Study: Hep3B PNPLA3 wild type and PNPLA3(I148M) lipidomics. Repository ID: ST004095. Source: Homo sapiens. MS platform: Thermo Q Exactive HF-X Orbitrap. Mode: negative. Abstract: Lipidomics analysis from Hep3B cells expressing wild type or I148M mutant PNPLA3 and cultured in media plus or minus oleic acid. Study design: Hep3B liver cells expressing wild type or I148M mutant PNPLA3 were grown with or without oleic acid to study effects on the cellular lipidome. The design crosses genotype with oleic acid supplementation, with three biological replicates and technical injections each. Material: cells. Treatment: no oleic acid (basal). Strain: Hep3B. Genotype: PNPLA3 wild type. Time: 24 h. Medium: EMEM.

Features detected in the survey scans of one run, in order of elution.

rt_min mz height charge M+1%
17.32 1011.641 4.6e4 - -
17.32 727.600 3.8e4 - -
17.32 1194.615 3.7e4 - -
17.33 989.651 1.3e5 1 63
17.33 1674.383 6.9e4 1 108
17.33 917.650 5.4e4 - -
17.33 265.148 4.4e4 - -
17.33 750.530 4.2e4 - -
17.35 780.634 2.2e5 1 45
17.35 712.646 1.8e5 1 59
17.35 943.653 7.9e4 1 82
17.35 973.671 6.0e4 1 91
17.35 911.706 5.0e4 - -
17.35 816.610 4.2e4 - -
17.35 860.147 4.0e4 - -
17.36 664.625 3.5e5 1 55
17.36 1063.654 2.1e5 - -
17.36 732.613 1.9e5 1 55
17.36 1208.826 1.2e5 1 77
17.36 762.626 1.1e5 1 46
17.36 695.638 1.0e5 - -
17.36 1057.637 9.2e4 1 61
17.36 964.702 8.5e4 1 69
17.36 1125.623 5.9e4 1 84
17.36 1079.629 4.1e4 - -
17.36 295.228 4.1e4 - -
17.36 1261.596 3.9e4 - -
17.37 634.614 2.9e5 1 36
17.37 849.663 1.2e5 1 33
17.37 1199.628 7.6e4 1 75
17.37 876.684 6.8e4 - -
17.37 1193.610 4.9e4 - -
17.37 946.733 4.4e4 - -
17.37 1041.660 4.2e4 - -
17.39 697.610 2.7e5 1 43
17.39 794.597 7.3e4 - -
17.39 685.506 6.8e4 - -
17.39 894.621 5.1e4 1 55
17.39 1012.649 5.1e4 - -
17.39 1065.660 4.8e4 - -
17.40 826.634 3.4e5 1 59
17.40 795.590 5.9e4 1 49
17.40 766.658 4.1e4 - -
17.42 710.628 2.0e5 1 42
17.42 778.617 1.9e5 1 46
17.42 840.650 7.2e4 - -
17.42 669.624 4.4e4 - -
17.42 878.666 3.7e4 - -
17.43 510.497 1.1e5 - -
17.43 359.071 6.3e4 - -
17.43 271.228 3.8e4 - -
17.46 1378.108 1.5e5 1 90
17.46 1290.152 7.0e4 1 74
17.48 662.610 5.9e4 1 43
17.49 764.604 6.6e4 - -
17.49 863.658 4.7e4 - -
17.49 838.633 3.8e4 - -
17.51 870.704 2.4e5 1 51
17.51 248.886 3.8e4 - -
17.54 938.687 1.1e5 - -
17.54 862.654 9.3e4 - -
17.54 249.031 3.9e4 - -
17.55 747.632 3.2e5 1 27
17.55 792.619 4.8e4 - -
17.57 763.603 9.3e4 - -
17.60 696.608 5.4e4 - -
17.60 723.626 4.7e4 - -
17.60 248.945 4.5e4 - -
17.61 852.649 3.2e5 1 64
17.61 758.608 6.7e4 1 56
17.63 784.623 1.8e5 1 53
17.63 814.636 1.7e5 1 56
17.64 939.690 7.0e4 - -
17.64 941.700 4.2e4 - -
17.64 621.620 4.0e4 - -
17.66 710.622 1.2e5 - -
17.66 737.641 9.9e4 - -
17.66 1086.783 6.9e4 1 48
17.66 748.616 5.3e4 - -
17.66 674.646 4.6e4 - -
17.66 839.619 4.5e4 - -
17.66 900.717 4.2e4 - -
17.67 704.657 6.1e4 1 50
17.67 773.643 4.3e4 - -
17.67 834.628 3.9e4 1 79
17.67 1017.837 3.8e4 - -
17.69 711.626 9.6e4 - -
17.69 642.596 7.5e4 1 35
17.69 669.615 4.9e4 1 48
17.69 772.644 4.1e4 - -
17.69 648.630 3.7e4 - -
17.71 1085.779 1.3e5 - -
17.71 684.608 1.0e5 - -
17.71 866.665 1.0e5 1 58
17.71 696.642 8.7e4 - -
17.72 864.650 7.7e4 1 48
17.74 747.615 1.6e5 - -
17.74 750.624 1.5e5 1 39
17.74 682.637 1.2e5 1 49
17.75 985.749 1.1e5 1 57
17.77 1011.765 2.9e5 1 72
17.77 234.929 8.0e4 - -
17.77 275.076 4.4e4 - -
17.79 1037.780 2.5e5 1 68
17.79 786.638 7.9e4 1 49
17.82 1367.901 4.2e4 - -
17.83 878.664 6.3e4 - -
17.83 326.188 5.2e4 - -
17.85 668.613 9.0e4 1 61
17.85 577.556 4.2e4 - -
17.86 523.510 2.0e5 - -
17.86 780.672 1.6e5 1 63
17.86 1344.271 1.4e5 1 110
17.86 1334.243 9.8e4 1 102
17.86 514.893 8.9e4 - -
17.86 230.931 7.7e4 - -
17.86 595.567 7.5e4 - -
17.86 468.896 6.6e4 - -
17.86 269.212 6.4e4 - -
17.86 312.172 5.9e4 - -
17.86 656.886 5.5e4 - -
17.86 582.881 5.2e4 - -
17.86 249.034 4.6e4 - -
17.86 486.003 4.4e4 - -
17.86 302.831 4.3e4 - -
17.86 730.556 4.2e4 - -
17.86 761.606 4.1e4 - -
17.86 1368.905 4.0e4 - -
17.86 372.901 3.8e4 - -
17.88 854.665 1.6e5 1 64
17.88 852.650 1.2e5 1 38
17.88 214.445 1.1e5 - -
17.88 694.298 9.2e4 - -
17.88 473.283 8.0e4 - -
17.88 202.939 7.1e4 - -
17.88 689.331 6.9e4 - -
17.88 792.617 5.6e4 - -
17.88 362.941 5.4e4 - -
17.88 549.525 5.3e4 - -
17.88 713.538 5.3e4 1 63
17.88 203.941 5.2e4 - -
17.89 325.184 2.0e5 - -
17.89 588.898 7.4e4 - -
17.89 536.884 3.9e4 - -
17.91 873.708 3.5e5 1 49
17.91 884.720 2.4e5 - -
17.91 236.930 1.3e5 - -
17.91 952.708 5.6e4 - -
17.91 1417.916 3.9e4 - -
17.92 941.697 4.6e4 - -
17.92 750.624 3.8e4 - -
17.94 275.077 3.9e4 - -
17.95 368.962 9.7e4 - -
17.95 902.663 5.2e4 1 46
17.98 1017.838 4.2e4 - -
18.00 875.713 5.8e4 - -
18.00 802.633 3.8e4 - -
18.01 1317.885 7.6e4 1 82
18.03 896.636 1.6e5 1 54
18.03 843.593 1.0e5 - -
18.03 719.587 9.9e4 - -
18.03 348.954 4.7e4 - -
18.03 721.587 4.5e4 - -
18.05 762.601 2.4e5 - -
18.05 964.624 5.0e4 1 82
18.05 764.607 4.0e4 - -
18.05 1044.857 3.7e4 - -
18.05 1032.613 3.7e4 - -
18.05 782.612 3.6e4 - -
18.06 720.652 3.3e5 1 45
18.06 788.639 2.4e5 1 48
18.06 1443.932 8.0e4 1 110
18.06 710.622 4.3e4 - -
18.08 776.639 3.2e5 - -
18.08 1039.903 6.3e4 1 91
18.08 214.442 4.6e4 - -
18.08 248.889 4.1e4 - -
18.09 520.910 2.2e5 - -
18.09 524.513 7.8e4 - -
18.09 698.624 6.6e4 1 57
18.09 1107.890 5.2e4 1 40
18.09 1365.884 4.7e4 1 76
18.11 1343.902 3.3e5 1 79
18.11 720.590 5.1e4 - -
18.13 1393.915 9.7e4 1 84
18.14 666.642 2.2e5 1 45
18.14 734.629 1.2e5 1 41
18.14 1469.947 9.4e4 1 90
18.16 696.652 2.8e5 1 48
18.16 764.640 2.0e5 1 42
18.16 878.666 1.0e5 1 57
18.16 1459.885 4.3e4 1 101
18.17 1441.917 4.5e4 - -
18.19 1419.931 2.4e5 1 92
18.19 1391.899 1.3e5 1 87
18.19 684.456 7.7e4 2 55
18.20 816.650 4.1e4 - -
18.23 248.945 5.5e4 - -
18.23 249.031 4.6e4 - -
18.25 1495.960 6.8e4 - -
18.28 1485.902 7.7e4 1 84
18.28 1553.888 4.6e4 1 90
18.30 1417.915 2.4e5 1 84
18.30 698.623 8.7e4 1 54
18.30 214.442 5.5e4 - -
18.30 662.647 3.9e4 - -
18.31 697.464 9.7e4 2 69
18.31 1467.930 7.4e4 1 62
18.31 692.657 7.0e4 1 55
18.34 696.652 1.8e5 1 42
18.34 764.640 9.3e4 - -
18.34 248.886 4.4e4 - -
18.39 710.471 7.4e4 2 84
18.39 1512.921 5.9e4 1 69
18.39 1493.945 4.4e4 1 86
18.39 1579.904 4.3e4 1 95
18.40 1443.931 2.1e5 1 107
18.40 706.673 8.5e4 - -
18.40 1357.918 8.0e4 1 91
18.42 1013.779 8.2e4 1 69
18.43 1471.963 2.5e5 1 86
18.43 1039.795 1.9e5 1 61
18.43 887.723 1.6e5 - -
18.43 538.529 9.6e4 - -
18.43 942.718 7.9e4 1 62
18.43 1511.918 6.6e4 - -
18.43 1647.893 4.1e4 - -
18.45 842.666 6.3e4 1 54
18.45 794.725 5.8e4 - -
18.45 748.617 4.7e4 - -
18.46 1383.933 1.7e5 1 99
18.48 888.726 1.1e5 1 45
18.48 214.445 5.6e4 - -
18.49 820.741 1.0e5 1 53
18.49 214.441 4.5e4 - -
18.49 1537.933 3.8e4 1 129
18.51 537.525 2.3e5 - -
18.51 1469.945 1.5e5 1 69
18.51 1320.906 3.8e4 - -
18.52 849.679 4.0e4 - -
18.54 242.994 4.6e4 - -
18.55 1409.950 2.5e5 1 78
18.55 697.647 5.5e4 1 45
18.55 723.479 5.0e4 2 98
18.57 1345.917 2.7e5 1 83
18.57 670.628 7.3e4 - -
18.57 248.890 4.9e4 - -
18.57 1367.899 4.8e4 1 76
18.57 1319.902 4.4e4 - -
18.57 1431.932 4.1e4 1 79
18.58 1529.898 4.8e4 - -
18.58 874.693 3.9e4 1 61
18.60 795.589 4.5e4 1 46
18.61 848.675 7.0e4 - -
18.61 685.465 6.4e4 2 74
18.63 1393.915 1.8e5 1 78
18.63 1461.902 6.2e4 1 85
18.63 816.608 3.9e4 - -
18.64 916.702 1.6e5 1 58
18.64 1435.970 1.4e5 1 85
18.64 1497.977 1.3e5 1 92
18.64 248.945 5.2e4 - -
18.66 890.686 1.2e5 1 54
18.66 840.622 4.3e4 - -
18.69 1487.919 1.3e5 1 79
18.69 712.639 4.5e4 - -
18.70 790.655 2.8e5 1 47
18.70 698.471 1.2e5 2 95
18.70 1623.892 4.2e4 1 101
18.70 658.478 3.8e4 - -
18.72 1555.905 7.6e4 1 101
18.72 706.672 5.4e4 - -
18.72 1011.812 4.7e4 1 71
18.72 741.569 4.4e4 - -
18.75 744.598 5.1e4 - -
18.75 1428.977 4.4e4 - -
18.75 271.228 4.3e4 - -
18.76 552.545 9.5e4 - -
18.76 839.619 8.3e4 - -
18.76 694.673 7.1e4 - -
18.76 757.647 4.8e4 - -
18.76 841.627 4.7e4 - -
18.78 860.591 1.4e5 1 38
18.78 763.604 1.2e5 - -
18.78 1495.962 9.2e4 1 84
18.78 808.741 6.2e4 - -
18.78 300.920 5.0e4 - -
18.78 230.986 4.9e4 - -
18.78 736.487 4.2e4 - -
18.78 846.756 3.6e4 - -
18.79 711.480 1.6e5 2 96
18.79 834.757 1.1e5 1 59
18.79 1581.921 8.6e4 1 103
18.79 1507.915 5.0e4 1 108
18.79 1649.908 5.0e4 - -
18.79 812.586 4.3e4 - -
18.79 1530.907 3.9e4 - -
18.79 820.741 3.6e4 - -
18.81 1513.933 1.6e5 1 88
18.81 1359.932 6.9e4 1 72
18.81 249.035 4.6e4 - -
18.81 621.476 3.7e4 - -
18.82 659.454 4.4e4 - -
18.83 856.681 1.0e5 - -
18.83 214.442 7.0e4 - -
18.83 474.286 4.0e4 - -
18.83 1650.910 3.9e4 1 67
18.83 539.505 3.8e4 - -
18.85 859.588 2.1e5 - -
18.85 737.581 1.1e5 1 47
18.85 1607.935 6.2e4 - -
18.85 743.634 4.1e4 - -
18.85 681.614 4.1e4 - -
18.87 1385.949 2.3e5 1 82
18.87 551.541 2.0e5 - -
18.87 1407.930 5.4e4 1 76
18.87 248.885 3.7e4 - -
18.88 1471.962 3.2e5 1 94
18.88 724.487 9.3e4 2 110
18.90 1539.949 1.2e5 1 85
18.90 742.632 8.1e4 - -
18.90 1608.939 5.8e4 1 54
18.90 966.718 3.6e4 - -
18.91 1434.950 5.9e4 - -
18.91 724.684 4.6e4 - -
18.93 967.845 5.1e4 - -
18.93 694.672 4.4e4 - -
18.93 688.958 3.6e4 - -
18.94 213.911 3.8e4 - -
18.96 1433.946 7.3e4 - -
18.97 727.648 6.9e4 - -
18.97 1461.978 4.8e4 - -
18.97 717.612 4.3e4 - -
19.00 1498.981 8.6e4 1 96
19.00 329.233 4.5e4 - -
19.02 1347.933 1.5e5 - -
19.02 1459.962 5.8e4 - -
19.03 1437.982 3.2e5 1 86
19.03 520.910 2.1e5 - -
19.03 1349.939 5.5e4 - -
19.03 250.109 3.9e4 - -
19.03 627.594 3.7e4 - -
19.05 541.484 7.9e4 - -
19.05 1490.939 7.8e4 - -
19.05 248.945 6.3e4 - -
19.05 249.031 6.0e4 - -
19.05 1321.917 3.6e4 1 102
19.06 1395.930 1.2e5 1 81
19.06 1460.965 5.3e4 - -
19.06 249.035 4.3e4 - -
19.08 1348.936 1.2e5 - -
19.08 846.756 7.7e4 1 62
19.08 820.741 7.2e4 - -
19.09 1421.946 3.4e5 1 81
19.09 293.176 3.0e5 - -
19.09 667.624 7.3e4 - -
19.09 1502.008 6.9e4 1 51
19.09 297.162 4.8e4 - -
19.09 773.642 4.1e4 - -
19.10 848.772 3.6e5 1 63
19.10 555.499 2.8e5 - -
19.10 822.756 1.9e5 1 66
19.10 916.758 7.6e4 1 49
19.10 482.336 5.0e4 - -
19.10 890.743 4.5e4 - -
19.10 1532.928 3.8e4 - -
19.12 1489.933 9.6e4 - -
19.12 699.479 9.1e4 2 85
19.12 221.154 6.3e4 - -
19.12 1557.922 6.2e4 - -
19.12 637.590 4.4e4 - -
19.12 1465.002 4.2e4 - -
19.14 735.582 2.4e5 1 59
19.14 1515.949 1.8e5 1 89
19.14 584.533 1.0e5 1 26
19.14 748.618 5.2e4 - -
19.14 582.531 4.7e4 - -
19.14 1463.917 4.5e4 - -
19.14 1491.943 4.5e4 1 55
19.14 1577.917 3.8e4 1 77
19.15 299.919 3.6e5 - -
19.15 712.487 1.7e5 2 88
19.15 473.283 1.3e5 - -
19.15 556.502 1.2e5 - -
19.15 1509.930 5.9e4 1 95
19.15 1651.925 5.1e4 1 78
19.15 685.588 4.2e4 - -
19.15 229.937 3.8e4 - -
19.15 1505.915 3.6e4 1 90
19.17 565.557 2.4e5 - -
19.17 1583.935 1.1e5 1 91
19.18 1558.929 4.1e4 - -
19.19 611.562 1.5e5 - -
19.19 481.332 1.2e5 - -
19.19 229.906 5.1e4 - -
19.19 727.600 5.1e4 - -
19.19 1611.956 3.6e4 - -
19.21 513.452 1.0e5 - -
19.21 715.613 9.6e4 1 51
19.21 236.105 7.7e4 - -
